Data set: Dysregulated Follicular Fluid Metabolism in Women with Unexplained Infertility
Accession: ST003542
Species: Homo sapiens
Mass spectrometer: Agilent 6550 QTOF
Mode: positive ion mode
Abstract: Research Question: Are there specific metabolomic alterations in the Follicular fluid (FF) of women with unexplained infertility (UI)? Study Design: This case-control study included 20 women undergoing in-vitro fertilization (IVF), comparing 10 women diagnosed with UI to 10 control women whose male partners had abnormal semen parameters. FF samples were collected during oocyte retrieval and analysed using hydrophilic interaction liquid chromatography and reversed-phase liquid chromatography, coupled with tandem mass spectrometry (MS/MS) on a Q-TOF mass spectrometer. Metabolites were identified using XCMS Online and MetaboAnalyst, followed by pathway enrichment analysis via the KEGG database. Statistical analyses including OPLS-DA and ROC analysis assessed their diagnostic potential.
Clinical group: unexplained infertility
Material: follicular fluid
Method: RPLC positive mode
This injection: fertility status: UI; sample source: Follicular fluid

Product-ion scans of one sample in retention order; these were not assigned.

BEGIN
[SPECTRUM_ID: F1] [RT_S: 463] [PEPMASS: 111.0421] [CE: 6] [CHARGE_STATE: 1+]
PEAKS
[111.078]=10,
[111.042]=100
END

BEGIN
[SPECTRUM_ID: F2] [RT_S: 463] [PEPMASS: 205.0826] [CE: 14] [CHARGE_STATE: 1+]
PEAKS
[198.092]=11,
[187.112]=3,
[179.073]=6,
[165.938]=6,
[163.119]=5,
[160.113]=5,
[150.130]=5,
[150.023]=10,
[149.020]=100,
[147.078]=7,
[145.095]=1,
[132.970]=5,
[130.975]=8,
[129.968]=8,
[121.074]=7,
[106.928]=5,
[102.946]=5
END

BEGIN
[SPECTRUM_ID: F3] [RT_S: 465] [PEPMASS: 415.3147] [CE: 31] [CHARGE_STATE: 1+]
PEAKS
[283.237]=2,
[215.176]=1,
[213.161]=2,
[201.161]=1,
[197.128]=2,
[187.146]=1,
[175.106]=1,
[173.127]=2,
[163.143]=1,
[161.129]=1,
[159.112]=1,
[158.079]=1,
[157.097]=2,
[151.109]=2,
[149.130]=3,
[147.113]=3,
[145.098]=2,
[135.113]=1,
[133.098]=7,
[131.083]=1,
[121.099]=2,
[120.086]=7,
[119.083]=100,
[117.068]=1,
[109.100]=2,
[107.083]=2,
[105.068]=2
END

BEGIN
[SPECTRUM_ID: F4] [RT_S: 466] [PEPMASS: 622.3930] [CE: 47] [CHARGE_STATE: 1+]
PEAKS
[567.194]=4,
[530.323]=23,
[496.296]=6,
[471.265]=16,
[465.297]=14,
[455.285]=10,
[452.732]=10,
[374.188]=13,
[346.143]=10,
[299.152]=10,
[281.090]=13,
[247.164]=8,
[238.842]=9,
[225.126]=30,
[197.101]=16,
[184.071]=25,
[175.004]=23,
[162.065]=14,
[147.102]=23,
[138.989]=4,
[133.084]=46,
[112.986]=17,
[105.069]=11,
[103.074]=100
END

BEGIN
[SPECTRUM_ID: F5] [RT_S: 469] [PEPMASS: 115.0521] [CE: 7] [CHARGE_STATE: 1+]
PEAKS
[115.091]=2,
[115.052]=100,
[114.960]=2,
[114.088]=1
END

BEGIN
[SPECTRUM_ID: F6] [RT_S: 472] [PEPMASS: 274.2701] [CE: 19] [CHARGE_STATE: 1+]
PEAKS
[274.269]=100,
[258.265]=1,
[256.259]=7,
[255.171]=2,
[245.159]=1,
[239.100]=2,
[215.174]=1,
[212.232]=1,
[202.053]=2,
[199.142]=1,
[197.092]=1,
[177.122]=1,
[161.049]=1,
[159.076]=1,
[158.970]=1,
[145.096]=1,
[145.060]=1,
[135.040]=1,
[134.102]=1,
[132.972]=2,
[123.079]=1,
[115.050]=1,
[112.074]=1,
[107.087]=3,
[106.084]=9,
[102.089]=6
END

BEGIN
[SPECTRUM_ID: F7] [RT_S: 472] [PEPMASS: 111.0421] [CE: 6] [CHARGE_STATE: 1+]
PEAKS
[111.078]=10,
[111.042]=100
END

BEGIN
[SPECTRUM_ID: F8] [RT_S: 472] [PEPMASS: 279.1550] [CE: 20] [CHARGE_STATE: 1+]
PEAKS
[225.064]=1,
[223.144]=1,
[201.043]=2,
[159.077]=1,
[150.023]=6,
[149.021]=100,
[133.060]=1,
[121.097]=3,
[121.026]=3,
[119.084]=1,
[111.077]=1,
[110.105]=1,
[109.100]=4,
[107.083]=3,
[105.067]=1
END

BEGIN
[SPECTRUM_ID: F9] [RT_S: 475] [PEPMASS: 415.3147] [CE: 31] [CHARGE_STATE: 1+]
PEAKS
[283.240]=2,
[254.196]=2,
[253.188]=3,
[227.174]=1,
[215.174]=2,
[177.158]=1,
[175.144]=1,
[169.095]=1,
[163.144]=2,
[159.113]=3,
[157.098]=2,
[151.112]=2,
[149.130]=2,
[147.114]=2,
[145.098]=1,
[135.114]=6,
[134.103]=1,
[133.099]=5,
[133.062]=4,
[131.083]=2,
[121.100]=1,
[120.087]=8,
[119.083]=100,
[110.103]=1,
[109.100]=2,
[109.062]=2,
[107.083]=2,
[105.068]=3
END

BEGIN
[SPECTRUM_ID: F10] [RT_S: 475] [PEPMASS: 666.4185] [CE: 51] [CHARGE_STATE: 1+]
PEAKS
[454.039]=2,
[453.265]=4,
[452.228]=5,
[317.172]=8,
[315.128]=6,
[308.083]=15,
[286.929]=14,
[272.113]=7,
[189.041]=4,
[178.117]=28,
[157.096]=5,
[151.074]=12,
[146.976]=24,
[139.080]=7,
[133.084]=20,
[104.105]=8,
[103.073]=100
END

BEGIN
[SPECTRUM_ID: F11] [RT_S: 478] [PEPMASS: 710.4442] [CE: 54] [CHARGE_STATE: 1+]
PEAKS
[511.380]=12,
[393.447]=4,
[313.171]=15,
[246.972]=12,
[158.904]=4,
[147.099]=15,
[133.081]=19,
[113.057]=23,
[106.059]=9,
[104.104]=6,
[103.074]=100
END

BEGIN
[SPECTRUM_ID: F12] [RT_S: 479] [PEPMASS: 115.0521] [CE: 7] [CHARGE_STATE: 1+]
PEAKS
[115.052]=100,
[103.053]=1
END

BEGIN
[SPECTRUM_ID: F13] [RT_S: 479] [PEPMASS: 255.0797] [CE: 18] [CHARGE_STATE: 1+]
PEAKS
[255.079]=48,
[240.055]=2,
[237.214]=2,
[218.184]=2,
[215.036]=4,
[214.211]=2,
[214.036]=10,
[213.158]=2,
[213.034]=100,
[199.143]=2,
[197.128]=2,
[185.129]=3,
[184.029]=6,
[173.131]=3,
[159.113]=6,
[155.074]=1,
[147.112]=5,
[143.084]=3,
[138.963]=2,
[131.082]=1,
[123.114]=2,
[121.097]=4,
[111.088]=2,
[111.077]=1,
[109.100]=4,
[109.062]=4,
[107.084]=5,
[105.068]=3
END

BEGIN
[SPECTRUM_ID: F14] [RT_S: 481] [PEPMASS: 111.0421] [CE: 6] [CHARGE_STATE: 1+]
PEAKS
[111.088]=2,
[111.042]=100,
[110.103]=1
END

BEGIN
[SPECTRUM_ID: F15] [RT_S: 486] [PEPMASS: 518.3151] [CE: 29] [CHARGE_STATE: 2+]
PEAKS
[518.316]=4,
[459.242]=7,
[458.324]=3,
[458.230]=5,
[457.226]=31,
[387.187]=5,
[335.177]=3,
[331.125]=16,
[313.266]=3,
[311.253]=13,
[300.968]=3,
[272.203]=3,
[185.071]=3,
[184.070]=100,
[151.143]=4,
[146.979]=38,
[145.098]=3,
[135.113]=5,
[127.073]=3,
[124.996]=4,
[124.117]=3,
[121.062]=3,
[119.082]=3,
[119.046]=7,
[107.080]=3,
[105.067]=6,
[104.105]=88,
[103.035]=3
END

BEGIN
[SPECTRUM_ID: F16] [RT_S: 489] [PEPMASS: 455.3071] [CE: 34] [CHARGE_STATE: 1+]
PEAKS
[455.306]=100,
[324.991]=39,
[298.272]=25,
[275.073]=25,
[227.169]=23,
[221.115]=17,
[210.183]=44,
[209.195]=22,
[199.167]=29,
[181.172]=19,
[179.050]=19,
[165.091]=32,
[155.068]=21,
[151.070]=20,
[147.011]=30,
[145.100]=19,
[135.112]=29,
[134.088]=19,
[133.100]=20,
[131.084]=16,
[124.119]=32,
[123.114]=42,
[117.065]=30,
[111.073]=21,
[110.102]=20,
[109.062]=35,
[107.069]=16,
[104.106]=17
END

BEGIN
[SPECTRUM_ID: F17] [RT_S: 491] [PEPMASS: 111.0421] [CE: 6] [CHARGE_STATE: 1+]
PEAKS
[111.077]=6,
[111.042]=100
END

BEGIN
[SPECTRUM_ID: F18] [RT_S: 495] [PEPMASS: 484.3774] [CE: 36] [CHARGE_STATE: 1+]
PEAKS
[299.255]=2,
[227.193]=1,
[186.075]=2,
[185.071]=4,
[184.070]=100,
[166.060]=4,
[146.979]=1,
[143.083]=1,
[124.998]=19,
[123.115]=2,
[119.085]=1,
[107.083]=1,
[105.108]=3,
[104.105]=53,
[103.074]=1,
[102.090]=3
END

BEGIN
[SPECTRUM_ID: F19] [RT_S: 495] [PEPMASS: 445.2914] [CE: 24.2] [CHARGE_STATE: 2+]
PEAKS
[443.315]=15,
[443.288]=15,
[343.125]=9,
[315.171]=8,
[299.230]=10,
[271.200]=19,
[229.190]=10,
[191.176]=8,
[191.138]=12,
[191.065]=8,
[177.123]=9,
[175.144]=7,
[163.053]=9,
[153.115]=8,
[139.072]=9,
[135.114]=7,
[135.078]=24,
[133.082]=11,
[133.062]=7,
[123.114]=9,
[123.078]=7,
[119.083]=100,
[119.047]=10,
[109.100]=13,
[109.063]=56,
[108.084]=8,
[107.084]=20,
[101.058]=8
END

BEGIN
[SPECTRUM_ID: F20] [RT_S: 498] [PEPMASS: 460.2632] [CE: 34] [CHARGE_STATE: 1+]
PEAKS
[458.323]=1,
[382.203]=1,
[316.192]=2,
[310.215]=1,
[299.234]=1,
[275.171]=2,
[251.196]=1,
[245.115]=1,
[197.132]=3,
[165.087]=3,
[165.033]=3,
[155.064]=2,
[147.111]=2,
[145.095]=1,
[136.078]=3,
[135.114]=2,
[135.079]=30,
[133.063]=2,
[121.062]=2,
[120.086]=11,
[119.154]=1,
[119.083]=100,
[109.074]=6,
[109.060]=3,
[108.076]=2,
[107.084]=18,
[104.058]=2,
[103.039]=2
END

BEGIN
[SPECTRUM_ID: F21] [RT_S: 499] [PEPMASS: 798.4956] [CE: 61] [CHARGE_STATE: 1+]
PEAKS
[733.435]=27,
[719.104]=7,
[488.260]=17,
[406.226]=14,
[347.109]=10,
[340.252]=27,
[322.860]=37,
[293.207]=17,
[266.089]=9,
[247.127]=14,
[230.123]=29,
[226.178]=28,
[216.120]=11,
[203.004]=46,
[162.072]=11,
[133.098]=6,
[133.080]=21,
[123.112]=48,
[104.105]=84,
[103.074]=100,
[102.087]=47
END

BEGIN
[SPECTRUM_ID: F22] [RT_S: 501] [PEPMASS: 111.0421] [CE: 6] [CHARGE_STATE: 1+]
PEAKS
[111.088]=4,
[111.077]=5,
[111.042]=100,
[110.103]=4,
[110.052]=1
END

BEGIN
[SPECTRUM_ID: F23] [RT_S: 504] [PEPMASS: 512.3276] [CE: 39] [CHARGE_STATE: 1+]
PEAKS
[469.287]=4,
[453.303]=2,
[309.183]=5,
[287.000]=3,
[235.106]=3,
[202.102]=3,
[189.162]=4,
[185.068]=5,
[184.069]=88,
[182.106]=3,
[172.077]=2,
[166.059]=13,
[162.943]=3,
[152.056]=5,
[143.084]=2,
[140.108]=3,
[133.100]=3,
[133.084]=2,
[131.083]=3,
[125.092]=5,
[124.997]=37,
[123.115]=3,
[119.083]=3,
[112.044]=4,
[109.099]=3,
[105.106]=4,
[104.106]=100,
[100.039]=3
END

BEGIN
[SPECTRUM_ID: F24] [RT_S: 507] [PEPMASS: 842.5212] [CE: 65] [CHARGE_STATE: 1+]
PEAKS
[839.480]=6,
[823.463]=11,
[483.265]=16,
[481.191]=13,
[479.075]=8,
[463.275]=10,
[463.218]=6,
[461.196]=10,
[455.173]=13,
[430.037]=18,
[337.240]=12,
[335.158]=16,
[321.007]=19,
[319.209]=20,
[285.180]=30,
[260.839]=20,
[247.109]=20,
[163.114]=11,
[160.070]=9,
[123.113]=9,
[121.099]=49,
[119.082]=6,
[119.048]=39,
[115.091]=8,
[105.107]=23,
[104.106]=100,
[103.071]=42,
[102.090]=29
END

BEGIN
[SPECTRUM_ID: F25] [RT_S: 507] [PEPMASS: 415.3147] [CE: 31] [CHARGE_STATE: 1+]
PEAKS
[271.200]=2,
[253.190]=2,
[199.144]=1,
[191.175]=2,
[178.126]=1,
[177.123]=3,
[173.130]=2,
[159.112]=3,
[149.129]=1,
[147.115]=3,
[145.096]=2,
[135.115]=2,
[133.099]=4,
[133.059]=2,
[132.085]=2,
[129.066]=1,
[125.095]=2,
[123.076]=3,
[121.098]=3,
[121.063]=6,
[120.088]=5,
[119.083]=100,
[111.117]=1,
[110.103]=1,
[109.100]=4,
[109.063]=16,
[107.084]=3,
[105.065]=2
END

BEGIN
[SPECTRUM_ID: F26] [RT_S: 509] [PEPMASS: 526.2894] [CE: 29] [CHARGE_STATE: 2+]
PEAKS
[482.224]=14,
[481.222]=18,
[463.211]=8,
[385.264]=40,
[361.268]=7,
[320.212]=8,
[227.196]=42,
[199.162]=7,
[186.075]=9,
[185.072]=13,
[184.070]=79,
[166.060]=9,
[164.002]=13,
[163.011]=12,
[159.113]=12,
[157.096]=7,
[131.083]=23,
[129.053]=7,
[124.995]=9,
[121.098]=11,
[120.963]=19,
[119.082]=11,
[117.068]=8,
[107.083]=15,
[105.107]=8,
[105.067]=11,
[104.106]=100,
[102.087]=9
END

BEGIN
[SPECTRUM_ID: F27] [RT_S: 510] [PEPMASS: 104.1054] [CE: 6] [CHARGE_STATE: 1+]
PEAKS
[104.251]=2,
[104.105]=100,
[104.049]=6,
[103.050]=10
END

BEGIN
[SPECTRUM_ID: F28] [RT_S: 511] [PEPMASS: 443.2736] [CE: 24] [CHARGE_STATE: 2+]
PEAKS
[441.364]=22,
[331.122]=15,
[322.301]=19,
[283.237]=16,
[271.202]=34,
[269.184]=28,
[233.184]=16,
[209.129]=12,
[189.159]=12,
[177.107]=16,
[175.144]=21,
[165.088]=17,
[161.130]=13,
[159.114]=19,
[147.115]=12,
[145.097]=17,
[145.048]=39,
[137.129]=22,
[135.112]=13,
[133.083]=24,
[127.110]=16,
[123.077]=20,
[121.105]=19,
[119.083]=16,
[119.044]=18,
[109.063]=100,
[105.069]=24,
[103.073]=41
END

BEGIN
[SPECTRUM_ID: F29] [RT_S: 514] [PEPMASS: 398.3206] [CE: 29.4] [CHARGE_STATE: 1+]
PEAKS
[398.317]=45,
[296.287]=100,
[271.199]=25,
[253.192]=55,
[231.071]=46,
[215.138]=22,
[209.106]=36,
[187.146]=42,
[174.130]=29,
[173.128]=23,
[160.113]=23,
[159.115]=25,
[147.114]=73,
[145.098]=36,
[145.061]=27,
[144.099]=67,
[135.113]=75,
[133.098]=42,
[131.082]=37,
[127.110]=20,
[121.098]=74,
[119.082]=54,
[111.077]=35,
[110.064]=21,
[109.099]=70,
[105.067]=22,
[103.035]=39,
[102.062]=23
END

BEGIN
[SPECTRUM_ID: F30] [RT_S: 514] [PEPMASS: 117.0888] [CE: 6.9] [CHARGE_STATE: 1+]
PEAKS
[115.050]=100
END

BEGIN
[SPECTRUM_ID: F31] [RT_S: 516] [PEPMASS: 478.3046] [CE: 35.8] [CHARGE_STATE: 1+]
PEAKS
[420.254]=8,
[415.217]=6,
[313.268]=6,
[307.278]=3,
[306.270]=5,
[283.255]=5,
[230.911]=5,
[194.998]=9,
[181.022]=10,
[166.060]=24,
[163.013]=100,
[155.008]=7,
[151.147]=4,
[151.014]=4,
[143.092]=5,
[136.997]=4,
[136.928]=4,
[124.997]=79,
[124.117]=9,
[123.127]=5,
[121.097]=6,
[120.963]=5,
[118.987]=6,
[113.093]=4,
[109.097]=12,
[107.083]=9,
[104.103]=7,
[103.068]=9
END

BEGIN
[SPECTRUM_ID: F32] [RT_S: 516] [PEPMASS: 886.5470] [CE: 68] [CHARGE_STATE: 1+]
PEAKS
[422.279]=75,
[202.110]=19,
[103.052]=100,
[102.089]=96
END

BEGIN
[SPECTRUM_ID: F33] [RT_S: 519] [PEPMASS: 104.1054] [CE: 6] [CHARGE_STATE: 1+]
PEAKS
[104.127]=6,
[104.106]=100
END

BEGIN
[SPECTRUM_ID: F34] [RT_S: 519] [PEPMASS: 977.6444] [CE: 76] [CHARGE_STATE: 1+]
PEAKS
[974.617]=2,
[286.960]=4,
[187.145]=3,
[185.074]=8,
[184.108]=2,
[184.069]=89,
[166.051]=6,
[125.000]=9,
[123.113]=4,
[105.104]=9,
[104.127]=2,
[104.106]=100
END

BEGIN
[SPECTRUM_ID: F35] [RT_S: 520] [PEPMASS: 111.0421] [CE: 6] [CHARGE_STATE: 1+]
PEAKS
[111.078]=9,
[111.042]=100,
[110.955]=1,
[110.080]=2,
[110.067]=2
END

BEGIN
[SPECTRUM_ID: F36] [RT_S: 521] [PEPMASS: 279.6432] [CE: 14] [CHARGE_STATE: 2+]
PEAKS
[320.194]=30,
[319.189]=24,
[281.288]=67,
[279.643]=34,
[246.087]=8,
[236.978]=13,
[224.145]=8,
[201.039]=10,
[193.960]=11,
[192.950]=4,
[184.070]=18,
[178.989]=12,
[171.644]=5,
[162.942]=18,
[157.099]=9,
[153.520]=11,
[149.019]=67,
[148.530]=100,
[143.083]=9,
[136.423]=5,
[135.116]=8,
[133.100]=8,
[131.526]=12,
[123.114]=34,
[119.082]=14,
[112.989]=55,
[111.511]=28,
[104.106]=76
END

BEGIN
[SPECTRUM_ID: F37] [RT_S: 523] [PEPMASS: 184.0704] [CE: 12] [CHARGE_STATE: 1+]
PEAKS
[184.070]=88,
[166.059]=5,
[125.018]=5,
[124.998]=100,
[104.105]=13
END

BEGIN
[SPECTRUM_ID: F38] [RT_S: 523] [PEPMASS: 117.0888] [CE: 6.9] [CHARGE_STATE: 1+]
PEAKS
[115.057]=100
END

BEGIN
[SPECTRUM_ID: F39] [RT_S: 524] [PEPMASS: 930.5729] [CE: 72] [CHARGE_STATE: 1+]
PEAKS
[869.562]=65,
[562.228]=52,
[184.067]=70,
[105.067]=100
END

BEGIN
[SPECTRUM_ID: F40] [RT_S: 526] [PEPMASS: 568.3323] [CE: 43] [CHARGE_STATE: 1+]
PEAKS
[507.236]=1,
[184.069]=100,
[167.066]=1,
[166.059]=12,
[163.107]=1,
[148.114]=1,
[146.977]=6,
[131.083]=5,
[130.072]=2,
[125.111]=1,
[124.997]=22,
[117.067]=2,
[109.060]=2,
[107.081]=3,
[105.110]=1,
[104.105]=85
END

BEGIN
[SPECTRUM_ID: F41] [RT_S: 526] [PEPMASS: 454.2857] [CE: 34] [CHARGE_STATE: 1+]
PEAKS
[397.298]=33,
[323.103]=15,
[314.297]=11,
[314.270]=42,
[313.294]=41,
[313.269]=100,
[295.182]=22,
[292.126]=13,
[282.270]=79,
[279.131]=14,
[261.126]=15,
[241.129]=19,
[209.174]=36,
[202.211]=11,
[184.068]=29,
[182.112]=21,
[165.123]=31,
[155.042]=19,
[152.151]=17,
[151.130]=18,
[150.942]=45,
[123.113]=43,
[117.094]=15,
[112.990]=36,
[109.098]=59,
[104.106]=21,
[103.037]=20,
[101.055]=36
END

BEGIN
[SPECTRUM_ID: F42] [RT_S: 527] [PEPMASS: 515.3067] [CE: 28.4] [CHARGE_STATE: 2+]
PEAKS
[765.295]=2,
[535.275]=2,
[513.362]=2,
[479.336]=3,
[479.248]=1,
[478.317]=7,
[476.211]=1,
[457.226]=1,
[431.181]=6,
[359.171]=3,
[350.167]=2,
[319.993]=1,
[316.943]=4,
[313.270]=7,
[307.618]=2,
[301.978]=1,
[240.092]=3,
[239.231]=2,
[203.041]=2,
[193.957]=1,
[184.071]=5,
[178.110]=2,
[175.147]=2,
[162.943]=3,
[133.083]=5,
[121.097]=1,
[105.108]=3,
[104.105]=100
END

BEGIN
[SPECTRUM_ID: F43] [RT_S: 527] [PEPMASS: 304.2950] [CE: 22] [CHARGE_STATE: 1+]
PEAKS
[304.294]=100,
[267.205]=2,
[265.058]=3,
[214.251]=2,
[214.164]=3,
[213.235]=15,
[212.234]=62,
[184.075]=2,
[179.103]=3,
[169.094]=4,
[166.091]=6,
[164.108]=1,
[161.093]=2,
[159.110]=1,
[150.091]=2,
[133.097]=5,
[117.065]=2,
[113.058]=3,
[107.015]=8
END

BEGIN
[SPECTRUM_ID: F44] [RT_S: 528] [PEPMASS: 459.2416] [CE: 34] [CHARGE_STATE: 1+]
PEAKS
[457.418]=7,
[457.344]=7,
[440.354]=8,
[321.289]=6,
[314.273]=9,
[313.271]=22,
[313.245]=12,
[237.160]=7,
[211.142]=9,
[200.116]=7,
[187.164]=6,
[185.003]=6,
[176.987]=19,
[163.137]=18,
[159.110]=6,
[147.077]=16,
[146.977]=83,
[146.099]=7,
[145.095]=12,
[135.079]=21,
[123.077]=10,
[121.061]=25,
[119.084]=100,
[119.047]=7,
[109.098]=20,
[109.063]=10,
[105.064]=7,
[103.071]=5
END

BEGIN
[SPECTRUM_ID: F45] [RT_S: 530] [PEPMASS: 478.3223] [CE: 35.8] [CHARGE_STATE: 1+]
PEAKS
[478.322]=33,
[420.286]=7,
[419.249]=15,
[313.263]=3,
[313.233]=4,
[239.245]=7,
[239.118]=4,
[184.069]=23,
[181.021]=7,
[170.069]=5,
[166.059]=34,
[165.025]=8,
[163.011]=100,
[151.010]=2,
[134.987]=1,
[125.058]=7,
[125.007]=18,
[124.983]=6,
[123.121]=2,
[109.099]=15,
[106.989]=14
END

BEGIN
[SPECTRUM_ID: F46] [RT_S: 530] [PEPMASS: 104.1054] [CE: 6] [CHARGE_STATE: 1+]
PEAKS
[104.106]=100
END

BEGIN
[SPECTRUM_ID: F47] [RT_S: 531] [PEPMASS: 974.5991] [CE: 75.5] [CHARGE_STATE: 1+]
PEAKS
[459.244]=6,
[337.265]=20,
[314.291]=2,
[313.269]=6,
[269.973]=10,
[184.115]=2,
[184.069]=100,
[166.060]=4,
[146.976]=11,
[125.006]=11,
[113.025]=6,
[104.105]=50
END

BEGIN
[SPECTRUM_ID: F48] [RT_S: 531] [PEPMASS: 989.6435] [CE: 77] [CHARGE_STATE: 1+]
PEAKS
[987.737]=25,
[987.622]=23,
[517.039]=43,
[319.221]=3,
[260.918]=26,
[184.074]=72,
[146.980]=29,
[124.998]=24,
[104.106]=100
END

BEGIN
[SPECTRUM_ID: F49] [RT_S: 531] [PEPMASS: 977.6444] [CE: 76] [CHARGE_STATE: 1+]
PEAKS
[974.639]=1,
[598.766]=4,
[313.274]=3,
[239.230]=2,
[186.075]=2,
[185.073]=7,
[184.123]=2,
[184.070]=100,
[181.024]=9,
[167.057]=2,
[166.060]=10,
[133.084]=5,
[125.069]=2,
[124.997]=17,
[113.059]=4,
[107.083]=2,
[104.105]=66,
[103.074]=22
END

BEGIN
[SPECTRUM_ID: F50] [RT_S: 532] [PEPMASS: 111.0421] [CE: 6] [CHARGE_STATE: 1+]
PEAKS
[111.078]=20,
[111.042]=100
END

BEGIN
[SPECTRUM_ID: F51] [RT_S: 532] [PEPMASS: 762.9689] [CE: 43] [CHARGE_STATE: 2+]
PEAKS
[823.418]=3,
[790.510]=6,
[760.360]=8,
[759.362]=4,
[534.276]=2,
[478.323]=2,
[431.172]=3,
[414.771]=5,
[313.923]=2,
[309.270]=2,
[211.126]=4,
[205.118]=4,
[199.162]=4,
[184.081]=7,
[157.104]=3,
[104.419]=2,
[104.105]=100
END
